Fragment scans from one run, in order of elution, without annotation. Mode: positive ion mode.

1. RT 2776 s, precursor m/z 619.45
BEGIN PEAKS
175.1329 (100%)
284.2945 (58%)
157.1223 (56%)
338.3412 (53%)
321.3151 (41%)
233.1742 (39%)
303.3043 (37%)
282.2790 (35%)
149.0233 (34%)
135.1168 (34%)
149.1326 (31%)
247.2419 (26%)
312.3258 (26%)
133.0861 (19%)
265.2517 (18%)
163.1482 (17%)
227.2002 (15%)
177.1637 (15%)
264.2681 (14%)
128.1072 (12%)
139.1118 (11%)
339.3449 (11%)
304.3074 (10%)
142.1227 (10%)
159.1381 (9%)
264.0655 (9%)
151.1481 (9%)
307.2629 (9%)
END PEAKS

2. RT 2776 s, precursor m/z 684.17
BEGIN PEAKS
338.3414 (100%)
175.1330 (78%)
321.3147 (64%)
303.3044 (64%)
359.0280 (49%)
149.0233 (39%)
149.1325 (33%)
157.1224 (32%)
233.1747 (31%)
227.2005 (26%)
312.3258 (26%)
163.1480 (21%)
285.0096 (21%)
339.3424 (21%)
339.3275 (20%)
304.3079 (19%)
355.0696 (19%)
299.0613 (17%)
177.1637 (16%)
255.2313 (16%)
225.0425 (16%)
322.3179 (14%)
360.0289 (14%)
307.2627 (13%)
495.4403 (12%)
191.1793 (10%)
205.1953 (9%)
142.1224 (9%)
END PEAKS

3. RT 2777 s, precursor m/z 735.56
BEGIN PEAKS
227.2005 (100%)
255.2317 (68%)
199.1693 (60%)
228.2038 (14%)
256.2350 (12%)
200.1726 (8%)
175.1328 (4%)
157.1225 (2%)
END PEAKS

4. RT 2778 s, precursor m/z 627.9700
BEGIN PEAKS
227.2005 (100%)
228.2037 (13%)
175.1328 (13%)
355.0698 (13%)
285.0095 (11%)
299.0609 (7%)
157.1224 (6%)
223.0634 (5%)
359.0287 (5%)
356.0711 (4%)
233.1745 (4%)
225.0432 (3%)
149.0233 (3%)
133.0860 (3%)
286.0094 (2%)
408.2567 (2%)
410.2708 (2%)
338.3412 (2%)
283.2628 (2%)
END PEAKS

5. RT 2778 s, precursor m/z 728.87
BEGIN PEAKS
167.0339 (100%)
393.2971 (20%)
312.3253 (14%)
175.1331 (13%)
168.0370 (9%)
409.2734 (6%)
233.1738 (6%)
157.1223 (6%)
151.0286 (6%)
410.2725 (6%)
338.3401 (5%)
319.2992 (3%)
307.2632 (2%)
227.1994 (2%)
END PEAKS

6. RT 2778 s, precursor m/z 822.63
BEGIN PEAKS
309.2785 (100%)
171.1379 (88%)
239.1067 (25%)
310.2817 (24%)
227.2004 (16%)
172.1412 (10%)
341.2112 (7%)
175.1328 (4%)
199.1694 (4%)
307.2637 (3%)
410.2722 (3%)
311.2861 (2%)
283.2628 (2%)
299.0616 (2%)
END PEAKS

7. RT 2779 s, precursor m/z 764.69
BEGIN PEAKS
391.3357 (100%)
409.3462 (44%)
392.3390 (36%)
169.1012 (24%)
410.3494 (15%)
265.1946 (14%)
223.1480 (12%)
211.1482 (9%)
197.1325 (9%)
227.2002 (8%)
209.1324 (7%)
237.1639 (7%)
175.1331 (7%)
264.1870 (6%)
171.1169 (6%)
251.1794 (5%)
393.3428 (4%)
323.2737 (4%)
170.1046 (4%)
391.2527 (4%)
187.1117 (3%)
338.3414 (3%)
376.3181 (3%)
225.1637 (3%)
411.3563 (3%)
363.3041 (3%)
195.1172 (3%)
410.2721 (3%)
END PEAKS

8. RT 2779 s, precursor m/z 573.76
BEGIN PEAKS
175.1330 (100%)
157.1224 (52%)
227.2006 (42%)
233.1745 (39%)
410.2722 (33%)
409.2672 (22%)
133.0859 (21%)
235.1685 (20%)
228.2033 (20%)
445.2500 (19%)
408.2568 (19%)
159.1380 (12%)
395.2655 (7%)
411.2740 (7%)
362.1367 (6%)
501.3110 (6%)
338.3392 (6%)
176.1367 (6%)
264.0655 (6%)
364.8029 (6%)
255.2322 (6%)
149.0229 (5%)
149.1327 (5%)
304.0963 (4%)
393.2709 (4%)
135.1168 (4%)
321.3153 (4%)
513.1910 (4%)
END PEAKS

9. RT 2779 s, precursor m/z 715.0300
BEGIN PEAKS
713.5170 (100%)
227.2005 (49%)
175.1329 (16%)
376.3182 (15%)
233.1746 (6%)
157.1223 (6%)
228.2043 (6%)
338.3413 (4%)
149.0234 (4%)
377.3206 (4%)
307.2639 (3%)
410.2719 (2%)
321.3157 (2%)
229.2071 (2%)
END PEAKS

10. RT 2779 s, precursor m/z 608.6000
BEGIN PEAKS
338.3414 (100%)
303.3043 (74%)
321.3146 (70%)
175.1328 (59%)
355.0692 (50%)
227.2004 (50%)
135.1169 (49%)
285.0092 (43%)
149.1325 (35%)
163.1479 (29%)
133.0859 (28%)
299.0608 (25%)
339.3449 (25%)
233.1744 (24%)
157.1223 (24%)
228.2041 (21%)
213.1847 (20%)
322.3174 (20%)
239.0946 (20%)
304.3093 (19%)
128.1070 (16%)
142.1226 (16%)
169.0259 (16%)
139.1115 (15%)
177.1632 (15%)
191.1795 (14%)
153.1273 (13%)
156.1382 (12%)
END PEAKS

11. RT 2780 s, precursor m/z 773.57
BEGIN PEAKS
409.2743 (100%)
410.2728 (53%)
175.1329 (42%)
355.0698 (28%)
359.0280 (26%)
299.0610 (24%)
285.0093 (23%)
391.2623 (17%)
233.1746 (16%)
184.0733 (15%)
307.2633 (13%)
227.2003 (12%)
438.3729 (11%)
338.3426 (7%)
225.0425 (7%)
434.1351 (6%)
223.0635 (6%)
321.3143 (6%)
167.0336 (5%)
435.1280 (4%)
408.2588 (4%)
392.2640 (4%)
255.2311 (4%)
435.3638 (4%)
176.1366 (3%)
367.2684 (3%)
167.0555 (3%)
437.1938 (3%)
END PEAKS

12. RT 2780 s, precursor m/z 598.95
BEGIN PEAKS
175.1329 (100%)
255.2314 (52%)
408.2557 (51%)
227.2006 (50%)
157.1223 (41%)
233.1746 (37%)
299.0615 (28%)
582.5079 (25%)
300.0620 (21%)
410.2731 (19%)
301.0589 (18%)
409.2617 (17%)
133.0861 (17%)
312.3256 (16%)
149.0233 (12%)
176.1366 (12%)
256.2352 (11%)
225.0426 (9%)
426.2651 (7%)
578.5357 (7%)
356.0703 (7%)
359.0285 (7%)
228.2036 (6%)
264.0646 (6%)
285.0093 (6%)
287.0073 (6%)
234.1780 (6%)
344.9756 (6%)
END PEAKS

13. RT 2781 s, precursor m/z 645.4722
BEGIN PEAKS
175.1328 (100%)
338.3412 (65%)
149.0233 (48%)
157.1223 (46%)
303.3041 (41%)
233.1740 (35%)
135.1169 (30%)
321.3147 (28%)
409.2758 (28%)
309.2012 (27%)
149.1324 (22%)
305.2941 (22%)
310.3114 (19%)
308.0921 (18%)
306.2980 (16%)
163.1478 (15%)
307.2629 (15%)
255.2316 (14%)
264.0647 (14%)
227.1998 (12%)
177.0546 (12%)
360.3225 (12%)
362.1373 (11%)
139.1117 (11%)
177.1638 (10%)
176.1358 (10%)
159.1379 (10%)
256.2343 (6%)
END PEAKS

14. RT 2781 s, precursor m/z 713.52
BEGIN PEAKS
713.5165 (100%)
227.2003 (24%)
228.2037 (23%)
376.3179 (19%)
229.2065 (10%)
175.1329 (6%)
377.3217 (5%)
233.1745 (3%)
230.2091 (3%)
157.1221 (3%)
338.3405 (2%)
410.2702 (2%)
149.0234 (2%)
307.2618 (1%)
321.3146 (1%)
283.2630 (1%)
303.3039 (1%)
149.1323 (1%)
513.3411 (1%)
255.2315 (1%)
409.2723 (1%)
339.3452 (1%)
374.3031 (1%)
159.1379 (1%)
END PEAKS

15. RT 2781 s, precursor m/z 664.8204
BEGIN PEAKS
174.9921 (100%)
175.1328 (39%)
359.0278 (26%)
326.3412 (24%)
176.9890 (22%)
233.1746 (19%)
251.0000 (19%)
157.1221 (17%)
227.2002 (13%)
252.9969 (12%)
149.0232 (8%)
338.3427 (8%)
327.3453 (8%)
285.0094 (7%)
312.3262 (6%)
339.3231 (5%)
299.0608 (5%)
303.3033 (5%)
307.2621 (5%)
159.1378 (4%)
410.2723 (4%)
149.1325 (4%)
225.0420 (4%)
255.2318 (4%)
176.1360 (4%)
167.0557 (4%)
321.3147 (4%)
239.0946 (3%)
END PEAKS

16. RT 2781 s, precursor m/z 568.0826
BEGIN PEAKS
227.2004 (100%)
175.1330 (15%)
228.2039 (11%)
129.0547 (8%)
425.8273 (7%)
157.1225 (7%)
171.1016 (6%)
410.2722 (6%)
407.8160 (5%)
426.8282 (5%)
233.1741 (5%)
133.0859 (4%)
481.8153 (3%)
408.8169 (3%)
422.8026 (3%)
427.8271 (3%)
409.2737 (3%)
443.8398 (3%)
149.0232 (2%)
212.2366 (2%)
338.3422 (2%)
199.1691 (2%)
147.0651 (2%)
END PEAKS

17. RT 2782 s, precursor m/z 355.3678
BEGIN PEAKS
83.0861 (100%)
97.1016 (99%)
69.0706 (85%)
95.0860 (62%)
81.0705 (57%)
57.0707 (55%)
71.0863 (50%)
111.1171 (44%)
135.1168 (43%)
121.1014 (41%)
109.1015 (41%)
114.0916 (32%)
149.1324 (31%)
100.0761 (29%)
85.1017 (27%)
111.0808 (24%)
107.0859 (24%)
67.0550 (23%)
97.0653 (23%)
55.0551 (20%)
123.1170 (20%)
125.0963 (20%)
128.1071 (18%)
93.0704 (18%)
163.1481 (15%)
139.1116 (15%)
86.0606 (15%)
303.3041 (14%)
END PEAKS

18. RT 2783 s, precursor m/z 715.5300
BEGIN PEAKS
713.5168 (100%)
227.2004 (26%)
715.5231 (20%)
376.3182 (15%)
175.1328 (8%)
377.3221 (5%)
233.1748 (4%)
228.2040 (4%)
157.1223 (3%)
149.0235 (2%)
END PEAKS

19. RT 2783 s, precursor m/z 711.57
BEGIN PEAKS
227.2005 (100%)
228.2038 (55%)
229.2064 (6%)
END PEAKS

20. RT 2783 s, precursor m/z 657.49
BEGIN PEAKS
227.2005 (100%)
175.1330 (50%)
233.1747 (21%)
157.1224 (19%)
228.2039 (16%)
338.3415 (9%)
319.3100 (8%)
410.2729 (7%)
321.3145 (6%)
303.3042 (5%)
185.1542 (5%)
159.1382 (5%)
307.2625 (5%)
299.0604 (4%)
251.1846 (4%)
176.1363 (3%)
149.0236 (3%)
309.2269 (3%)
311.2944 (3%)
447.2909 (3%)
149.1327 (3%)
158.1257 (3%)
291.2159 (3%)
389.2497 (3%)
563.3774 (3%)
264.0658 (2%)
304.0973 (2%)
621.4189 (2%)
END PEAKS

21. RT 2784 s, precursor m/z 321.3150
BEGIN PEAKS
69.0706 (100%)
83.0862 (96%)
95.0861 (95%)
97.1018 (80%)
81.0706 (75%)
109.1016 (69%)
253.8801 (63%)
226.8936 (55%)
208.8832 (52%)
57.0707 (45%)
123.1173 (42%)
67.0550 (41%)
71.0863 (36%)
111.1171 (35%)
121.1014 (33%)
135.1171 (32%)
55.0551 (27%)
85.1017 (23%)
321.3152 (19%)
149.1323 (17%)
303.3047 (17%)
107.0858 (17%)
93.0705 (17%)
59.0499 (16%)
137.1320 (14%)
125.1327 (10%)
236.8770 (10%)
206.8869 (6%)
END PEAKS

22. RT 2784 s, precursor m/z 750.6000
BEGIN PEAKS
227.2004 (100%)
413.2660 (58%)
255.2316 (34%)
199.1693 (30%)
414.2693 (16%)
301.1406 (15%)
175.1331 (4%)
302.1447 (3%)
410.2701 (3%)
189.0161 (3%)
171.0051 (2%)
415.2707 (2%)
END PEAKS

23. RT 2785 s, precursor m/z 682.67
BEGIN PEAKS
338.3414 (100%)
303.3042 (68%)
321.3149 (58%)
175.1331 (40%)
149.1325 (31%)
339.3476 (28%)
227.2004 (27%)
163.1480 (20%)
149.0233 (20%)
255.2317 (19%)
304.3082 (18%)
359.0273 (17%)
157.1223 (17%)
322.3186 (16%)
177.1639 (14%)
233.1745 (14%)
191.1791 (11%)
153.1273 (10%)
205.1950 (9%)
156.1382 (9%)
142.1227 (8%)
174.9923 (7%)
254.2480 (7%)
184.1696 (7%)
195.1744 (7%)
240.2313 (7%)
247.2420 (6%)
312.3257 (6%)
END PEAKS

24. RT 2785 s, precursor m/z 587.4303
BEGIN PEAKS
227.2005 (100%)
228.2039 (67%)
175.1330 (45%)
157.1225 (18%)
233.1747 (15%)
133.0861 (15%)
171.1016 (11%)
362.1376 (10%)
199.1692 (10%)
250.1774 (9%)
410.2727 (8%)
270.2787 (8%)
264.0649 (8%)
298.3100 (8%)
229.2064 (8%)
129.0548 (6%)
304.0971 (6%)
409.2670 (6%)
338.3399 (6%)
174.0721 (6%)
307.2633 (5%)
149.0234 (5%)
149.1325 (5%)
408.2563 (5%)
303.3043 (5%)
176.1364 (3%)
159.1379 (3%)
135.1171 (3%)
END PEAKS

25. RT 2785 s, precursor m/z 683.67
BEGIN PEAKS
338.3413 (100%)
303.3044 (73%)
321.3148 (68%)
175.1331 (66%)
359.0274 (51%)
149.0234 (38%)
339.3471 (34%)
149.1324 (33%)
227.2005 (33%)
233.1746 (27%)
163.1479 (25%)
157.1222 (25%)
304.3080 (21%)
285.0087 (21%)
299.0615 (20%)
355.0694 (17%)
322.3182 (16%)
177.1642 (16%)
255.2310 (15%)
225.0432 (12%)
153.1275 (12%)
170.1536 (10%)
245.2262 (10%)
191.1796 (10%)
233.2251 (9%)
142.1225 (9%)
239.0945 (9%)
205.1948 (8%)
END PEAKS

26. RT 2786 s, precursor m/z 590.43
BEGIN PEAKS
175.1330 (100%)
227.2003 (53%)
233.1747 (41%)
253.1411 (38%)
254.2477 (37%)
410.2719 (32%)
338.3412 (29%)
311.2939 (26%)
199.1694 (19%)
255.2314 (14%)
171.1379 (14%)
409.2719 (14%)
285.0087 (13%)
362.1411 (13%)
321.3150 (13%)
364.8024 (12%)
176.1366 (12%)
309.2773 (11%)
169.0264 (11%)
174.0721 (10%)
177.1124 (10%)
303.3055 (10%)
391.2558 (9%)
321.1700 (9%)
441.2989 (9%)
307.2628 (9%)
355.0680 (9%)
312.2970 (9%)
END PEAKS

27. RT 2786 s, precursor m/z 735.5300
BEGIN PEAKS
227.2005 (100%)
255.2318 (25%)
199.1693 (21%)
228.2038 (17%)
175.1330 (8%)
256.2354 (4%)
328.2850 (4%)
200.1727 (3%)
157.1225 (3%)
233.1748 (3%)
410.2727 (2%)
307.2629 (2%)
END PEAKS

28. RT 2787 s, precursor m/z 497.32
BEGIN PEAKS
410.2715 (100%)
227.2005 (32%)
411.2744 (31%)
409.2725 (10%)
391.2545 (6%)
228.2040 (6%)
392.2580 (5%)
412.2771 (5%)
438.2658 (4%)
408.2586 (4%)
239.0965 (3%)
117.0914 (3%)
158.1541 (2%)
184.0737 (2%)
END PEAKS

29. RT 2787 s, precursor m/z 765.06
BEGIN PEAKS
391.3357 (100%)
409.3463 (42%)
392.3389 (37%)
169.1012 (26%)
410.3495 (16%)
265.1945 (15%)
223.1480 (12%)
227.2004 (10%)
211.1482 (9%)
197.1326 (8%)
237.1637 (7%)
264.1869 (7%)
209.1326 (7%)
171.1170 (6%)
391.2528 (5%)
251.1794 (5%)
175.1333 (5%)
393.3424 (5%)
376.3188 (4%)
323.2729 (4%)
170.1044 (4%)
363.3038 (3%)
225.1637 (3%)
266.1985 (3%)
411.3561 (3%)
307.2668 (3%)
183.1170 (3%)
187.1119 (3%)
END PEAKS

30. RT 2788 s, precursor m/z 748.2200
BEGIN PEAKS
413.2660 (100%)
301.1407 (24%)
167.0340 (15%)
175.1330 (13%)
410.2718 (10%)
391.3350 (9%)
227.2004 (8%)
169.1013 (8%)
184.0734 (6%)
233.1748 (5%)
157.1223 (5%)
376.3183 (4%)
189.0160 (4%)
392.3399 (3%)
338.3415 (3%)
409.2751 (3%)
171.0052 (3%)
299.2007 (3%)
307.2644 (2%)
168.0375 (2%)
223.1477 (2%)
411.2773 (2%)
END PEAKS

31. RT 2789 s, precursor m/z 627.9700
BEGIN PEAKS
227.2004 (100%)
228.2039 (15%)
355.0694 (14%)
285.0095 (13%)
175.1329 (11%)
299.0614 (8%)
359.0280 (7%)
223.0635 (6%)
157.1223 (6%)
233.1745 (5%)
356.0699 (4%)
225.0426 (3%)
149.0234 (3%)
133.0858 (3%)
286.0086 (2%)
357.0702 (2%)
408.2567 (2%)
END PEAKS

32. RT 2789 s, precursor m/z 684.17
BEGIN PEAKS
338.3416 (100%)
175.1329 (88%)
149.0233 (80%)
321.3144 (71%)
303.3041 (71%)
359.0276 (54%)
227.2004 (45%)
233.1746 (40%)
157.1222 (36%)
255.2315 (36%)
339.3460 (30%)
149.1325 (28%)
163.1482 (23%)
285.0085 (20%)
355.0691 (19%)
304.3082 (18%)
322.3185 (16%)
225.0425 (15%)
299.0613 (13%)
360.0267 (13%)
307.2620 (13%)
167.0338 (12%)
174.9921 (12%)
153.1275 (12%)
177.1640 (11%)
239.0946 (11%)
159.1382 (10%)
245.2262 (10%)
END PEAKS

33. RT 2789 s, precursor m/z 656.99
BEGIN PEAKS
227.2005 (100%)
175.1329 (54%)
233.1747 (25%)
157.1223 (23%)
228.2038 (15%)
176.1361 (6%)
338.3405 (6%)
410.2711 (6%)
319.3105 (6%)
307.2623 (6%)
159.1381 (5%)
291.2162 (5%)
270.2793 (4%)
303.3048 (4%)
299.0612 (4%)
309.2264 (4%)
563.3768 (3%)
149.0235 (3%)
367.2684 (3%)
282.2785 (3%)
149.1328 (3%)
251.1846 (3%)
285.0101 (3%)
362.1382 (3%)
321.3137 (3%)
311.2932 (3%)
173.1172 (3%)
264.0653 (3%)
END PEAKS

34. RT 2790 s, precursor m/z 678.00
BEGIN PEAKS
338.3413 (100%)
303.3040 (74%)
321.3147 (62%)
149.1327 (45%)
339.3453 (40%)
304.3082 (28%)
163.1483 (24%)
322.3178 (20%)
177.1638 (19%)
142.1227 (8%)
156.1385 (8%)
219.2103 (7%)
184.1691 (7%)
191.1800 (6%)
167.1433 (6%)
212.2007 (6%)
240.2317 (6%)
164.1517 (5%)
170.1543 (5%)
198.1859 (5%)
153.1274 (5%)
205.1954 (5%)
340.3481 (5%)
209.1894 (5%)
207.2116 (4%)
268.2634 (4%)
181.1595 (4%)
151.1489 (4%)
END PEAKS

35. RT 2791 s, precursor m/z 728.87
BEGIN PEAKS
167.0339 (100%)
393.2964 (22%)
319.2986 (12%)
410.2726 (10%)
175.1329 (5%)
227.2010 (5%)
168.0374 (5%)
151.0285 (5%)
157.1223 (4%)
301.2883 (4%)
233.1747 (3%)
338.3415 (3%)
336.3244 (3%)
664.7252 (3%)
520.6977 (3%)
312.3267 (2%)
409.2729 (2%)
307.2617 (2%)
END PEAKS

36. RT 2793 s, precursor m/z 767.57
BEGIN PEAKS
391.3355 (100%)
392.3388 (100%)
409.3462 (40%)
410.3499 (38%)
227.2004 (37%)
169.1011 (37%)
175.1330 (25%)
393.3422 (22%)
265.1939 (18%)
223.1479 (15%)
376.3185 (15%)
307.2636 (14%)
411.3549 (13%)
410.2709 (12%)
170.1044 (12%)
233.1747 (11%)
211.1483 (11%)
197.1326 (11%)
171.1172 (10%)
264.1866 (9%)
209.1324 (9%)
266.1978 (9%)
237.1638 (8%)
319.3004 (8%)
251.1795 (7%)
228.2041 (6%)
338.3409 (6%)
224.1519 (6%)
END PEAKS

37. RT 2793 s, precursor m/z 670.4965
BEGIN PEAKS
227.2004 (100%)
355.0695 (51%)
285.0093 (46%)
299.0613 (33%)
359.0280 (23%)
175.1329 (22%)
356.0701 (20%)
286.0097 (13%)
357.0683 (11%)
239.0947 (11%)
300.0618 (10%)
360.0286 (10%)
225.0428 (10%)
223.0634 (10%)
233.1744 (10%)
287.0066 (8%)
157.1224 (8%)
338.3412 (8%)
361.0264 (7%)
167.0554 (7%)
149.0235 (6%)
301.0595 (6%)
268.9777 (5%)
176.9890 (5%)
321.3150 (5%)
418.9941 (4%)
149.0447 (4%)
303.3030 (4%)
END PEAKS

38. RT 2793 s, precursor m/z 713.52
BEGIN PEAKS
713.5173 (100%)
227.2005 (30%)
228.2039 (28%)
376.3185 (23%)
229.2066 (14%)
175.1328 (8%)
377.3220 (6%)
233.1747 (5%)
230.2089 (4%)
157.1225 (4%)
338.3419 (3%)
410.2706 (2%)
321.3144 (1%)
307.2627 (1%)
255.2325 (1%)
149.0235 (1%)
256.2348 (1%)
283.2630 (1%)
409.2721 (1%)
200.1719 (1%)
END PEAKS

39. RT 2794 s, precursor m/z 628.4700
BEGIN PEAKS
227.2005 (100%)
355.0695 (16%)
228.2039 (15%)
175.1330 (12%)
285.0094 (10%)
299.0619 (7%)
359.0275 (6%)
233.1747 (6%)
223.0636 (5%)
356.0706 (5%)
225.0432 (3%)
357.0695 (2%)
408.2551 (2%)
286.0101 (2%)
360.3223 (2%)
END PEAKS

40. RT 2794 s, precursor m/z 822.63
BEGIN PEAKS
309.2787 (100%)
171.1381 (85%)
227.2006 (37%)
310.2819 (23%)
199.1693 (17%)
172.1414 (10%)
239.1071 (9%)
175.1331 (5%)
410.2723 (3%)
307.2632 (3%)
299.0612 (3%)
285.0090 (2%)
233.1741 (2%)
341.2111 (2%)
359.0274 (2%)
391.2538 (2%)
311.2870 (2%)
END PEAKS

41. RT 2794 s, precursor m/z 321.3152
BEGIN PEAKS
95.0861 (100%)
69.0707 (94%)
83.0862 (81%)
81.0706 (78%)
97.1018 (69%)
226.8936 (64%)
208.8830 (62%)
253.8809 (59%)
109.1017 (59%)
57.0709 (43%)
67.0550 (40%)
123.1172 (35%)
71.0863 (33%)
111.1172 (32%)
121.1016 (28%)
55.0550 (26%)
135.1171 (24%)
59.0499 (19%)
85.1018 (19%)
321.3147 (17%)
93.0705 (17%)
303.3042 (16%)
107.0860 (14%)
137.1324 (13%)
149.1325 (13%)
190.8723 (7%)
97.0652 (7%)
96.0894 (7%)
END PEAKS

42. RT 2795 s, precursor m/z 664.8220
BEGIN PEAKS
174.9923 (100%)
326.3418 (37%)
175.1330 (33%)
359.0283 (23%)
176.9892 (22%)
251.0003 (21%)
149.0235 (17%)
157.1225 (15%)
233.1743 (13%)
252.9970 (12%)
312.3258 (11%)
227.2008 (11%)
327.3447 (10%)
338.3416 (8%)
254.2476 (5%)
225.0434 (5%)
303.3044 (5%)
285.0097 (5%)
321.3153 (5%)
299.0611 (4%)
268.2625 (4%)
307.2653 (4%)
149.1326 (4%)
175.9955 (3%)
282.2791 (3%)
278.2840 (3%)
176.1364 (3%)
159.1380 (3%)
END PEAKS

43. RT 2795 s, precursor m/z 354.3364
BEGIN PEAKS
83.0862 (100%)
97.1017 (97%)
69.0706 (84%)
95.0861 (59%)
81.0705 (57%)
57.0707 (54%)
111.1172 (47%)
71.0863 (46%)
135.1169 (46%)
109.1016 (41%)
121.1015 (36%)
149.1326 (29%)
100.0762 (28%)
114.0917 (28%)
85.1018 (27%)
111.0808 (23%)
97.0653 (22%)
67.0550 (21%)
107.0860 (21%)
123.1171 (20%)
125.0963 (20%)
55.0551 (19%)
128.1072 (18%)
93.0705 (17%)
163.1483 (16%)
139.1118 (14%)
86.0606 (13%)
303.3044 (12%)
END PEAKS

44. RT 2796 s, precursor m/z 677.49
BEGIN PEAKS
338.3413 (100%)
303.3045 (77%)
321.3147 (57%)
149.1325 (35%)
339.3447 (34%)
163.1481 (25%)
304.3067 (19%)
322.3184 (19%)
191.1795 (14%)
177.1637 (14%)
142.1229 (12%)
170.1539 (10%)
153.1275 (10%)
212.2005 (9%)
233.2265 (9%)
205.1951 (9%)
247.2416 (8%)
156.1379 (8%)
198.1858 (5%)
268.2632 (5%)
226.2167 (4%)
184.1697 (4%)
340.3473 (4%)
254.2480 (4%)
195.1744 (4%)
265.2522 (4%)
181.1583 (4%)
240.2312 (4%)
END PEAKS

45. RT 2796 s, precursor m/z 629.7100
BEGIN PEAKS
227.2005 (100%)
175.1329 (20%)
228.2039 (19%)
355.0697 (12%)
285.0095 (10%)
157.1222 (8%)
299.0615 (8%)
233.1747 (7%)
359.0273 (6%)
356.0717 (6%)
223.0635 (5%)
225.0423 (4%)
410.2707 (3%)
149.0231 (3%)
300.0628 (3%)
133.0862 (3%)
286.0099 (3%)
357.0682 (3%)
408.2561 (3%)
360.0290 (3%)
307.2625 (2%)
229.2066 (2%)
END PEAKS

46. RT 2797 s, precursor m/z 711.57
BEGIN PEAKS
227.2006 (100%)
228.2039 (55%)
229.2063 (6%)
199.1694 (5%)
255.2317 (4%)
256.2356 (3%)
200.1728 (2%)
376.3188 (2%)
END PEAKS

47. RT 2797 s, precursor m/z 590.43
BEGIN PEAKS
175.1330 (100%)
311.2944 (73%)
157.1224 (53%)
133.0861 (36%)
254.2476 (34%)
227.2007 (33%)
233.1745 (30%)
253.1410 (30%)
410.2715 (20%)
149.0235 (18%)
338.3415 (16%)
125.0003 (16%)
312.2975 (15%)
364.8041 (14%)
409.2740 (14%)
545.3900 (12%)
264.0646 (11%)
176.1362 (11%)
199.1690 (11%)
255.2313 (11%)
285.0098 (10%)
362.1402 (10%)
171.1381 (10%)
135.1169 (9%)
303.3049 (9%)
169.0263 (9%)
159.1381 (9%)
299.0622 (8%)
END PEAKS

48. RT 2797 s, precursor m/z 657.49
BEGIN PEAKS
227.2006 (100%)
175.1331 (60%)
157.1224 (26%)
233.1748 (25%)
228.2041 (16%)
338.3416 (10%)
291.2163 (7%)
159.1380 (7%)
410.2726 (7%)
176.1362 (7%)
321.3141 (6%)
319.3092 (5%)
307.2625 (5%)
309.2269 (5%)
234.1783 (4%)
303.3039 (4%)
251.1850 (4%)
621.4194 (3%)
367.2680 (3%)
149.1328 (3%)
362.1383 (3%)
158.1260 (3%)
264.0648 (3%)
360.3226 (3%)
389.2511 (3%)
270.2797 (3%)
505.3314 (3%)
END PEAKS

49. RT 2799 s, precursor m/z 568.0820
BEGIN PEAKS
227.2005 (100%)
175.1334 (19%)
425.8270 (13%)
129.0549 (12%)
228.2032 (11%)
157.1226 (9%)
171.1015 (8%)
407.8158 (8%)
233.1745 (7%)
410.2727 (7%)
481.8170 (6%)
133.0861 (6%)
426.8269 (5%)
408.8167 (5%)
175.1481 (4%)
149.0235 (3%)
409.2728 (3%)
422.8042 (3%)
224.2371 (3%)
427.8286 (3%)
482.8174 (3%)
147.0653 (3%)
321.3142 (3%)
443.8383 (2%)
338.3417 (2%)
255.2315 (2%)
228.2309 (2%)
303.3051 (2%)
END PEAKS

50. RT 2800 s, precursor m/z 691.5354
BEGIN PEAKS
227.2006 (100%)
228.2041 (17%)
59.0500 (11%)
255.2319 (9%)
199.1693 (8%)
95.0861 (5%)
81.0704 (4%)
69.0707 (4%)
57.0706 (3%)
83.0862 (3%)
97.1017 (3%)
71.0864 (3%)
109.1015 (2%)
117.0915 (2%)
57.0343 (2%)
END PEAKS

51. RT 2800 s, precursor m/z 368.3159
BEGIN PEAKS
95.0861 (100%)
81.0706 (90%)
109.1016 (62%)
57.0708 (60%)
69.0707 (51%)
83.0862 (50%)
113.0601 (44%)
121.1015 (42%)
97.1018 (41%)
67.0550 (41%)
123.1172 (40%)
71.0863 (37%)
135.1170 (31%)
107.0860 (30%)
93.0705 (26%)
59.0500 (25%)
149.1326 (22%)
111.1172 (19%)
85.1019 (18%)
133.1015 (17%)
163.1483 (16%)
59.0375 (16%)
119.0857 (15%)
147.1168 (15%)
55.0551 (14%)
97.0653 (13%)
89.0603 (13%)
137.1327 (13%)
END PEAKS

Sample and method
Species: Theonella swinhoei
Mass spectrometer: Q Exactive
Preparation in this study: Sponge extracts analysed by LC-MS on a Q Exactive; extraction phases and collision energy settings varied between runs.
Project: Theonella swinhoei (white chemotype)
